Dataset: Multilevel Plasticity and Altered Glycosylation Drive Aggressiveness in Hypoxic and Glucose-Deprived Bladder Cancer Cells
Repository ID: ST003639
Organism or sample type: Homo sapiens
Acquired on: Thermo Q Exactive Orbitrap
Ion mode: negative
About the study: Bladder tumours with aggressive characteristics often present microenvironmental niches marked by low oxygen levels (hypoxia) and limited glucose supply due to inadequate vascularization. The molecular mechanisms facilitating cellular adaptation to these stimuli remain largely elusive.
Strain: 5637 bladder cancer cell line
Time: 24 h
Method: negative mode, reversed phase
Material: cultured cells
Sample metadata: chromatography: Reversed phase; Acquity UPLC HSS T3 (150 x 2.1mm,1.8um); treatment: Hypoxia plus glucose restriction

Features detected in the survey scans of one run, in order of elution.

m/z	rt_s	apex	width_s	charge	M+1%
275.8806	18	2.7e5	42	-	-
342.8451	18	2.7e5	38	-	-
336.8809	18	1.2e5	38	-	-
188.9490	18	1.2e5	40	-	-
191.9286	18	1.1e5	46	-	-
526.7491	18	6.7e4	18	-	-
188.9330	19	4.4e5	43	-	-
313.8135	19	1.8e5	40	-	-
98.9549	19	1.7e5	43	-	-
195.8943	19	1.7e5	40	-	-
178.9707	19	1.6e5	32	-	-
198.9365	19	1.4e5	43	-	-
287.7994	19	1.3e5	38	-	-
176.9602	19	1.2e5	40	-	-
302.8708	19	1.0e5	35	-	-
277.8777	19	9.2e4	40	-	-
505.8026	19	8.6e4	40	-	-
278.8541	21	4.9e5	42	-	-
182.8965	21	4.1e5	43	-	-
306.8601	21	4.0e5	40	-	-
194.9053	21	3.6e5	40	-	-
180.9124	21	2.4e5	42	-	-
191.9323	21	2.0e5	39	-	-
308.8746	21	1.8e5	40	-	-
227.8948	21	1.8e5	42	-	-
179.9025	21	1.8e5	41	-	-
314.8186	21	1.7e5	40	-	-
209.9355	21	1.5e5	42	-	-
498.7856	21	1.5e5	40	-	-
153.9120	21	1.3e5	42	-	-
294.8863	21	7.4e4	32	-	-
482.8126	21	7.0e4	35	-	-
165.0405	21	6.6e4	14	-	-
454.8198	21	6.1e4	24	-	-
296.9485	21	6.0e4	13	-	-
207.9407	21	5.9e4	12	-	-
150.9773	21	5.6e4	9	-	-
192.8942	21	5.3e4	30	-	-
325.8551	22	5.6e5	39	-	-
370.8701	22	2.6e5	40	-	-
147.9385	22	1.3e5	40	-	-
203.9369	22	1.2e5	40	-	-
213.8753	22	1.1e5	40	-	-
188.8614	22	1.1e5	40	-	-
184.8765	22	8.3e4	38	-	-
202.9611	22	6.3e4	21	-	-
175.9513	22	5.0e4	8	-	-
215.8803	23	2.0e5	40	-	-
341.8190	23	6.1e4	26	-	-
188.8531	23	5.4e4	11	-	-
353.8495	25	1.3e5	38	-	-
302.8996	25	8.6e4	40	-	-
333.8961	25	5.5e4	9	-	-
343.8463	26	1.3e5	40	-	-
144.9088	26	5.7e4	19	-	-
205.9360	27	5.4e5	43	-	-
168.9487	27	3.0e5	36	-	-
178.9693	27	1.8e5	29	-	-
205.9159	27	8.8e4	42	-	-
151.9041	27	6.6e4	38	-	-
226.9184	29	4.5e5	42	-	-
306.8695	29	1.8e5	39	-	-
152.9865	29	1.4e5	36	-	-
179.0024	29	1.1e5	9	-	-
329.8451	29	8.7e4	40	-	-
295.8327	29	7.4e4	26	-	-
356.8431	29	7.0e4	33	-	-
178.9881	29	6.7e4	9	-	-
131.0707	29	6.5e4	23	-	-
141.8674	30	5.0e5	42	-	-
206.9220	30	3.0e5	42	-	-
172.9577	30	3.0e5	43	-	-
155.8965	30	2.9e5	40	-	-
396.8393	30	1.1e5	35	-	-
289.7965	30	8.4e4	35	-	-
150.9887	30	7.3e4	11	-	-
242.9085	30	7.0e4	20	-	-
267.9218	31	1.0e5	35	-	-
367.7870	31	1.0e5	38	-	-
148.9667	31	6.5e4	12	-	-
268.8748	31	5.8e4	7	-	-
338.8330	31	5.4e4	7	-	-
168.9314	31	5.3e4	16	-	-
104.9271	33	5.6e5	42	-	-
144.9427	33	3.3e5	42	-	-
343.8230	33	1.7e5	40	-	-
135.9458	34	2.1e5	44	-	-
218.9825	34	1.2e5	40	-	-
178.9236	34	5.7e4	13	-	-
213.8973	34	4.7e4	11	-	-
175.8735	34	4.5e4	12	-	-
341.8490	35	1.2e5	40	-	-
207.9228	35	6.5e4	15	-	-
256.8389	35	5.8e4	8	-	-
296.8648	37	5.6e4	8	-	-
241.8833	38	2.7e5	42	-	-
293.9049	38	2.2e5	39	-	-
196.9264	38	2.1e5	42	-	-
181.9172	38	1.6e5	40	-	-
267.8490	38	1.5e5	40	-	-
